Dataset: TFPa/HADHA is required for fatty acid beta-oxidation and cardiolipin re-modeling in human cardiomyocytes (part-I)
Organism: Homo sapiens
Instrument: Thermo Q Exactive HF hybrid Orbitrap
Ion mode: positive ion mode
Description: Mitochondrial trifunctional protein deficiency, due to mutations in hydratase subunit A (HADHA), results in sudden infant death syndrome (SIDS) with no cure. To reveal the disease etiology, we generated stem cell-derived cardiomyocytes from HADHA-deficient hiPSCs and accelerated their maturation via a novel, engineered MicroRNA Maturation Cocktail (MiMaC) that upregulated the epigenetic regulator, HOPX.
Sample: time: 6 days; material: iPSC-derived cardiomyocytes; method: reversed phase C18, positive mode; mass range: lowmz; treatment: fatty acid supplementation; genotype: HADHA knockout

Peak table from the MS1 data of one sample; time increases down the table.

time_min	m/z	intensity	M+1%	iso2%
11.61	313.289	1.2e6	-	-
11.61	217.195	1.1e6	-	-
11.61	133.101	9.6e5	-	-
11.61	205.195	9.5e5	-	-
11.61	847.811	8.0e5	-	-
11.61	181.427	6.9e5	-	-
11.61	360.830	6.9e5	-	-
11.61	378.178	6.8e5	-	-
11.61	745.626	5.9e5	-	-
11.61	261.258	2.7e5	-	-
11.61	249.258	2.2e5	-	-
11.61	231.211	2.0e5	-	-
11.61	386.378	2.2e6	33	-
11.61	257.226	2.2e6	25	-
11.61	189.164	1.9e6	-	-
11.61	259.242	1.6e6	16	-
11.61	592.574	1.4e6	20	-
11.61	229.195	1.3e6	-	-
11.61	273.258	1.3e6	-	-
11.61	233.226	1.3e6	13	-
11.61	215.179	1.0e6	-	-
11.61	247.242	8.6e5	-	-
11.61	867.849	8.4e5	-	-
11.61	725.625	7.9e5	-	-
11.61	301.289	7.8e5	-	-
11.61	563.540	6.6e5	-	-
11.61	163.148	6.3e5	-	-
11.61	299.273	6.3e5	-	-
11.61	159.117	4.9e5	-	-
11.61	1036.925	4.8e5	-	-
11.61	378.184	4.8e5	-	-
11.61	241.195	4.7e5	-	-
11.61	360.825	4.4e5	-	-
11.61	551.504	2.8e5	-	-
11.61	121.101	2.0e5	-	-
11.62	203.179	1.7e6	13	-
11.62	149.133	1.5e6	-	-
11.62	201.164	6.2e5	-	-
11.62	245.226	6.1e5	-	-
11.62	271.242	6.0e5	-	-
